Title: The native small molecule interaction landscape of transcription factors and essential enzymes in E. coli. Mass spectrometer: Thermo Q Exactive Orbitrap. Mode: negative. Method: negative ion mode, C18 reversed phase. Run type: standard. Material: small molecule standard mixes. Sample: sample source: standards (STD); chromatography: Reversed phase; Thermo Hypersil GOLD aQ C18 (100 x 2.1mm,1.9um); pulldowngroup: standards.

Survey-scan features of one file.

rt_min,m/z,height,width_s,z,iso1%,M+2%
6.06,722.802,6.9e4,5,-,-,-
6.06,584.800,6.4e4,11,-,-,-
6.06,429.917,6.3e4,22,-,-,-
6.06,790.742,6.3e4,6,-,-,-
6.06,492.857,5.8e4,12,-,-,-
6.08,573.851,1.2e5,215,-,-,-
6.08,437.363,1.1e5,13,-,-,-
6.08,635.841,1.1e5,85,-,-,-
6.08,383.353,1.0e5,9,-,-,-
6.08,510.852,7.4e4,13,-,-,-
6.08,538.829,7.3e4,6,-,-,-
6.08,334.994,6.8e4,7,-,-,-
6.08,523.873,6.5e4,9,-,-,-
6.08,341.196,5.7e4,10,-,-,-
6.09,453.866,9.3e4,105,-,-,-
6.09,574.812,9.0e4,105,-,-,-
6.09,383.316,8.9e4,8,-,-,-
6.09,175.016,6.5e4,17,-,-,-
6.11,442.909,1.2e5,102,-,-,-
6.11,576.828,8.6e4,19,-,-,-
6.11,298.247,8.4e4,13,-,-,-
6.11,559.875,8.0e4,89,-,-,-
6.11,530.840,7.5e4,12,-,-,-
6.11,503.862,6.8e4,8,-,-,-
6.11,938.722,6.3e4,14,-,-,-
6.11,403.197,6.0e4,12,-,-,-
6.11,207.011,5.8e4,9,-,-,-
6.12,360.900,8.1e4,91,-,-,-
6.12,408.864,6.5e4,10,-,-,-
6.12,633.876,6.4e4,12,-,-,-
6.14,391.936,5.7e4,7,-,-,-
6.14,214.948,5.3e4,15,-,-,-
6.15,576.850,7.4e4,43,-,-,-
6.15,279.908,7.2e4,41,-,-,-
6.15,409.892,6.9e4,7,-,-,-
6.15,346.998,6.7e4,6,-,-,-
6.17,468.858,8.7e4,12,-,-,-
6.17,894.738,7.4e4,38,-,-,-
6.19,427.919,1.1e5,121,-,-,-
6.19,608.822,1.1e5,101,-,-,-
